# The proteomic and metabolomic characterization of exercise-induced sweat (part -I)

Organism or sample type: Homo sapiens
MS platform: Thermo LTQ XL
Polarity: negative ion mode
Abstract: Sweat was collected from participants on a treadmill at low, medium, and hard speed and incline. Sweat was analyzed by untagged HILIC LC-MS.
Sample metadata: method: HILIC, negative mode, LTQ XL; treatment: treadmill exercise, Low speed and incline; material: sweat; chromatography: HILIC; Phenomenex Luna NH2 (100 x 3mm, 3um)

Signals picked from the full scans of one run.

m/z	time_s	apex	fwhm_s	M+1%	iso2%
196.948	278	5.8e4	3	-	-
249.964	282	6.2e4	9	-	-
112.986	282	1.3e7	15	-	-
114.990	282	1.2e5	11	-	-
180.974	284	1.8e6	14	-	-
316.949	284	5.7e5	11	7	-
452.923	284	1.9e5	10	-	-
520.911	284	9.4e4	10	-	-
248.961	284	1.2e6	13	-	-
157.012	284	5.6e4	13	-	-
384.936	284	3.1e5	10	-	-
182.979	285	3.0e4	2	-	-
181.977	286	7.2e4	12	-	-
113.990	286	2.7e5	15	-	-
186.806	287	4.1e4	2	-	-
112.997	289	5.8e4	5	-	-
112.996	295	3.2e4	3	-	-
129.056	302	3.2e4	6	-	-
121.030	303	2.5e4	3	-	-
137.010	303	2.8e4	1	-	-
128.960	309	1.2e5	39	-	-
121.030	315	2.5e4	3	-	-
113.989	317	2.9e4	3	-	-
248.961	318	4.0e4	5	-	-
257.070	318	3.1e4	4	-	-
186.810	320	3.0e4	2	-	-
166.015	326	2.3e4	3	-	-
118.051	328	5.9e4	25	-	-
123.062	329	1.0e5	19	-	-
121.030	329	2.6e4	3	-	-
248.961	330	2.7e4	2	-	-
193.054	330	4.8e4	5	-	-
257.070	330	7.9e4	5	-	-
113.990	331	2.4e4	1	-	-
257.072	334	3.2e4	2	-	-
113.990	334	2.0e4	2	-	-
121.030	338	2.5e4	4	-	-
186.815	340	3.0e4	1	-	-
135.030	344	5.2e4	4	-	-
257.072	345	3.8e4	2	-	-
121.030	347	3.0e4	7	-	-
166.015	348	2.4e4	2	-	-
186.797	348	2.6e4	2	-	-
172.023	348	9.0e4	4	-	-
231.059	349	2.5e4	3	-	-
104.036	349	8.9e5	4	-	-
108.043	349	2.9e5	4	-	-
257.071	349	3.8e4	3	-	-
176.031	349	3.5e4	4	-	-
131.047	350	5.2e4	3	-	-
118.051	351	2.4e4	2	-	-
121.030	351	2.0e4	1	-	-
135.031	352	4.2e4	13	-	-
166.015	352	3.0e4	4	-	-
121.030	353	3.4e4	4	-	-
118.051	356	3.1e4	5	-	-
248.962	356	2.7e4	2	-	-
257.071	357	4.1e4	6	-	-
180.974	357	3.5e4	9	-	-
128.036	357	2.5e4	3	-	-
166.015	360	3.2e4	6	-	-
186.806	362	2.7e4	2	-	-
129.056	362	4.0e4	53	-	-
180.973	365	2.5e4	1	-	-
166.015	366	2.6e4	1	-	-
186.824	368	2.4e4	3	-	-
135.030	369	3.5e4	22	-	-
123.062	369	2.8e4	3	-	-
186.799	372	3.6e4	1	-	-
180.973	374	2.8e4	2	-	-
186.806	375	2.9e4	2	-	-
123.062	377	2.9e4	2	-	-
137.010	379	2.4e4	2	-	-
129.056	379	2.7e4	3	-	-
174.089	380	7.8e5	2	6	-
242.077	380	4.0e4	3	-	-
220.095	380	3.6e4	2	-	-
131.083	380	6.5e4	2	-	-
166.014	381	2.8e4	1	-	-
121.030	384	3.2e4	19	-	-
137.010	386	3.2e4	3	-	-
129.056	387	3.9e4	4	-	-
134.050	388	1.2e5	2	-	-
151.057	388	8.2e4	2	-	-
128.036	388	5.3e4	3	-	-
152.060	388	2.1e6	2	-	-
146.046	388	5.2e5	2	-	-
191.020	388	7.2e4	2	-	-
220.048	388	4.2e4	2	-	-
327.109	388	2.7e4	2	-	-
135.031	390	3.0e4	3	-	-
154.063	394	3.6e5	4	7	-
166.015	394	3.4e4	8	-	-
163.074	395	5.3e5	4	-	-
136.038	396	3.7e4	3	-	-
137.041	397	1.4e6	3	-	-
132.031	397	3.9e5	3	-	-
191.021	397	3.4e4	1	-	-
135.030	399	3.4e4	7	-	-
121.030	401	3.0e4	4	-	-
186.805	403	3.2e4	1	-	-
186.819	404	2.2e4	2	-	-
194.928	404	1.3e5	1	-	-
191.020	405	4.6e4	3	-	-
129.056	407	4.5e4	48	-	-
123.062	408	1.7e4	2	-	-
166.015	409	2.8e4	9	-	-
186.806	412	2.8e4	1	-	-
186.809	415	3.0e4	2	-	-
121.030	419	3.6e4	5	-	-
135.030	420	2.8e4	7	-	-
166.014	427	2.0e4	2	-	-
186.799	430	3.0e4	2	-	-
219.110	433	7.4e4	3	-	-
166.014	433	3.0e4	3	-	-
229.119	433	3.8e5	3	-	-
173.105	433	2.0e5	2	-	-
183.113	434	7.0e5	3	-	-
182.109	434	2.8e4	1	-	-
247.031	434	3.4e5	3	-	-
121.030	435	3.7e4	13	-	-
166.015	441	2.7e4	3	-	-
247.031	442	2.2e4	2	-	-
195.050	442	3.0e4	2	-	-
163.073	443	3.0e4	2	-	-
186.821	444	2.2e4	2	-	-
186.801	445	2.6e4	2	-	-
135.030	448	3.0e4	8	-	-
166.014	449	1.9e4	1	-	-
121.030	450	3.6e4	30	-	-
186.807	452	2.6e4	2	-	-
135.030	455	2.1e4	2	-	-
186.795	458	2.6e4	3	-	-
166.017	460	2.1e4	2	-	-
135.030	465	3.5e4	5	-	-
186.791	466	2.2e4	2	-	-
104.036	466	3.7e4	6	-	-
100.961	467	1.7e4	1	-	-
166.015	468	2.1e4	2	-	-
104.036	470	3.3e4	2	-	-
104.036	473	4.1e4	2	-	-
166.015	474	2.3e4	2	-	-
135.030	475	2.5e4	4	-	-
166.014	478	2.3e4	2	-	-
186.805	481	3.0e4	3	-	-
100.961	481	2.6e4	4	-	-
166.015	481	2.4e4	1	-	-
135.031	483	3.2e4	8	-	-
109.041	483	3.0e4	2	-	-
107.046	486	2.1e4	2	-	-
104.036	486	3.9e4	2	-	-
137.010	490	2.6e4	2	-	-
104.036	491	3.1e4	6	-	-
135.030	491	2.6e4	3	-	-
109.041	491	2.2e4	5	-	-
135.031	494	2.5e4	4	-	-
158.979	496	8.7e4	6	-	-
186.801	498	2.3e4	2	-	-
104.036	499	2.4e4	5	-	-
109.041	500	2.0e4	2	-	-
129.056	502	3.7e4	53	-	-
166.014	503	2.2e4	2	-	-
186.824	505	2.1e4	2	-	-
104.036	507	1.8e4	3	-	-
166.014	510	2.1e4	2	-	-
109.041	511	2.6e4	2	-	-
104.036	511	2.5e4	2	-	-
109.041	514	2.0e4	1	-	-
104.036	517	3.5e4	3	-	-
109.041	521	2.6e4	4	-	-
158.979	523	1.9e4	2	-	-
136.052	523	2.6e4	2	-	-
186.794	523	2.5e4	3	-	-
135.031	525	2.9e4	2	-	-
109.041	526	3.0e4	6	-	-
186.805	526	2.4e4	2	-	-
135.031	529	2.1e4	3	-	-
137.010	531	1.9e4	2	-	-
186.800	532	2.0e4	2	-	-
135.031	534	2.3e4	2	-	-
186.804	534	2.8e4	2	-	-
136.052	534	2.5e4	2	-	-
145.051	534	1.7e4	2	-	-
186.820	535	1.7e4	2	-	-
137.010	536	2.0e4	3	-	-
186.798	536	2.2e4	3	-	-
186.803	538	2.8e4	2	-	-
166.015	539	2.5e4	4	-	-
109.041	540	2.7e4	8	-	-
127.015	540	2.1e4	2	-	-
136.052	541	2.1e4	6	-	-
166.015	543	1.9e4	2	-	-
186.820	545	3.0e4	3	-	-
134.036	545	2.2e4	2	-	-
166.015	550	2.5e4	6	-	-
109.041	551	2.4e4	6	-	-
135.031	552	2.6e4	12	-	-
136.052	553	1.8e4	3	-	-
135.031	556	2.7e4	3	-	-
136.053	558	3.2e4	2	-	-
186.798	559	2.5e4	2	-	-
135.031	560	2.5e4	2	-	-
186.807	560	3.0e4	6	-	-
166.016	565	2.1e4	2	-	-
100.962	565	2.6e4	2	-	-
109.041	565	2.6e4	4	-	-
135.031	566	2.5e4	6	-	-
107.045	568	2.2e4	3	-	-
100.961	568	1.6e4	4	-	-
186.789	569	1.9e4	1	-	-
134.036	570	1.7e4	1	-	-
107.026	571	2.6e4	5	-	-
136.052	579	2.9e4	5	-	-
129.056	580	3.3e4	11	-	-
186.809	581	2.3e4	2	-	-
107.026	582	2.2e4	1	-	-
109.041	582	3.4e4	9	-	-
107.045	583	2.1e4	2	-	-
115.041	584	1.5e4	2	-	-
136.052	585	2.3e4	4	-	-
166.015	586	2.6e4	2	-	-
135.031	586	2.2e4	3	-	-
109.041	586	3.2e4	4	-	-
186.806	587	2.5e4	1	-	-
121.030	591	3.7e4	15	-	-
134.037	591	2.0e4	2	-	-
136.052	591	2.9e4	10	-	-
107.026	591	2.1e4	2	-	-
186.804	595	2.6e4	2	-	-
109.041	595	3.0e4	6	-	-
135.030	595	2.6e4	3	-	-
166.015	597	2.3e4	4	-	-
136.052	600	2.3e4	6	-	-
145.053	603	2.1e4	3	-	-
135.031	608	2.9e4	2	-	-
166.015	609	2.3e4	2	-	-
107.026	609	2.6e4	6	-	-
107.045	611	2.0e4	4	-	-
166.014	613	2.0e4	4	-	-
107.026	615	2.8e4	10	-	-
145.052	615	1.9e4	4	-	-
134.037	617	2.1e4	3	-	-
145.053	619	2.7e4	2	-	-
114.020	621	1.7e4	3	-	-
186.801	623	2.2e4	1	-	-
135.031	625	1.7e4	1	-	-
122.036	625	1.7e4	3	-	-
135.031	627	2.2e4	1	-	-
128.054	628	1.8e4	2	-	-
134.036	628	3.0e4	4	-	-
111.020	628	1.7e4	2	-	-
186.806	629	2.5e4	4	-	-
122.037	630	2.7e4	7	-	-
128.053	632	1.5e4	2	-	-
135.030	632	1.8e4	2	-	-
104.035	634	1.6e4	1	-	-
110.037	635	1.6e4	2	-	-
120.057	636	1.9e4	6	-	-
135.030	637	1.8e4	3	-	-
114.020	637	2.6e4	2	-	-
111.020	638	2.6e4	1	-	-
137.010	639	2.0e4	2	-	-
114.020	640	2.3e4	1	-	-
107.037	643	2.3e4	3	-	-
145.053	644	2.7e4	6	-	-
186.800	644	2.7e4	3	-	-
111.020	646	2.0e4	2	-	-
148.052	646	1.8e4	1	-	-
135.031	646	1.6e4	2	-	-
174.957	648	1.4e6	12	-	-
178.949	648	3.3e4	7	-	-
122.037	648	2.6e4	11	-	-
176.960	648	2.1e4	3	-	-
125.036	648	1.7e4	3	-	-
146.962	649	5.3e4	9	-	-
175.960	649	5.0e4	7	-	-
130.967	649	3.2e4	4	-	-
304.915	649	6.6e4	7	-	-
129.056	652	2.3e4	10	-	-
176.960	653	2.3e4	2	-	-
108.021	653	2.3e4	4	-	-
122.037	654	3.0e4	4	-	-
145.052	654	2.4e4	7	-	-
178.950	655	2.2e4	3	-	-
107.026	657	4.5e4	17	-	-
128.053	657	2.5e4	1	-	-
107.045	658	3.7e4	28	-	-
122.037	659	2.5e4	3	-	-
114.020	659	3.8e4	7	-	-
123.021	659	2.7e4	3	-	-
129.056	663	2.5e4	3	-	-
125.036	663	1.7e4	2	-	-
145.052	663	2.1e4	2	-	-
186.813	664	2.4e4	3	-	-
122.037	664	1.8e4	3	-	-
120.057	664	2.3e4	2	-	-
128.053	665	2.1e4	2	-	-
175.959	665	2.0e4	2	-	-
111.020	665	3.8e4	1	-	-
135.031	665	1.6e4	3	-	-
122.037	666	2.3e4	2	-	-
120.057	666	1.9e4	2	-	-
186.804	667	2.2e4	3	-	-
123.021	667	1.3e4	2	-	-
134.037	668	4.0e4	30	-	-
128.054	669	1.7e4	2	-	-
120.057	671	2.6e4	8	-	-
101.025	671	1.6e4	2	-	-
106.042	672	7.0e5	78	-	-
136.052	672	6.7e4	5	-	-
111.020	672	2.2e4	4	-	-
109.041	673	5.7e4	32	-	-
129.056	673	2.6e4	15	-	-
145.052	674	2.6e4	6	-	-
135.031	675	2.2e4	3	-	-
122.037	676	2.8e4	2	-	-
186.817	678	2.3e4	1	-	-
111.020	678	2.0e4	2	-	-
110.037	679	1.9e4	2	-	-
166.015	680	1.8e4	3	-	-
114.020	681	3.4e4	21	-	-
186.812	681	2.4e4	3	-	-
111.020	682	2.5e4	2	-	-
120.058	682	2.1e4	3	-	-
140.987	683	1.6e4	2	-	-
107.037	684	1.9e4	3	-	-
145.053	684	3.4e4	6	-	-
122.036	686	2.8e4	5	-	-
148.052	687	2.0e4	2	-	-
110.037	687	2.1e4	4	-	-
129.056	687	2.8e4	2	-	-
115.040	690	1.5e4	2	-	-
145.052	690	3.2e4	3	-	-
120.057	690	2.9e4	8	-	-
122.037	691	1.9e4	2	-	-
145.053	692	2.5e4	2	-	-
128.960	693	4.3e4	11	-	-
111.021	695	2.1e4	3	-	-
120.057	697	2.0e4	2	-	-
122.036	697	1.9e4	3	-	-
129.056	698	3.3e4	10	-	-
145.053	699	2.2e4	2	-	-
140.987	700	1.9e4	2	-	-
108.021	702	2.1e4	3	-	-
148.052	702	2.0e4	2	-	-
186.813	703	2.6e4	2	-	-
111.020	703	2.4e4	7	-	-
114.020	703	2.6e4	11	-	-
120.058	703	2.2e4	7	-	-
137.010	703	2.0e4	3	-	-
134.036	706	2.6e4	3	-	-
111.021	707	1.9e4	2	-	-
121.030	707	4.3e4	12	-	-
140.986	707	2.6e4	2	-	-
166.015	709	1.9e4	4	-	-
145.053	710	1.8e4	3	-	-
134.037	713	2.8e4	4	-	-
114.020	714	1.4e4	1	-	-
186.796	715	2.5e4	3	-	-
135.030	716	2.0e4	3	-	-
166.015	719	1.9e4	2	-	-
109.041	720	4.6e4	2	-	-
107.045	721	2.8e4	5	-	-
186.795	721	1.9e4	2	-	-
111.021	724	1.7e4	3	-	-
140.987	724	2.1e4	2	-	-
186.804	725	2.3e4	2	-	-
134.037	726	2.2e4	8	-	-
100.961	726	2.2e4	6	-	-
101.025	727	2.2e4	2	-	-
135.030	728	1.8e4	2	-	-
186.815	730	1.8e4	2	-	-
136.052	730	2.6e4	3	-	-
128.054	730	1.8e4	3	-	-
107.025	731	2.2e4	5	-	-
135.031	733	2.4e4	2	-	-
186.800	734	1.8e4	1	-	-
137.010	734	1.7e4	2	-	-
135.031	735	2.0e4	3	-	-
136.052	735	2.4e4	6	-	-
186.795	738	1.8e4	2	-	-
140.987	738	1.9e4	2	-	-
186.812	739	2.7e4	2	-	-
140.987	742	1.4e4	2	-	-
186.813	744	2.4e4	2	-	-
166.015	746	2.4e4	5	-	-
140.987	746	2.1e4	3	-	-
109.041	746	1.8e4	2	-	-
135.030	749	2.4e4	2	-	-
109.041	750	2.1e4	2	-	-
135.030	751	2.4e4	2	-	-
166.016	752	2.3e4	4	-	-
186.796	753	2.2e4	3	-	-
140.987	753	2.5e4	5	-	-
186.804	755	1.9e4	1	-	-
109.041	755	1.6e4	2	-	-
135.031	758	3.3e4	4	-	-
166.015	760	2.3e4	3	-	-
186.787	763	2.0e4	3	-	-
115.041	764	1.8e4	1	-	-
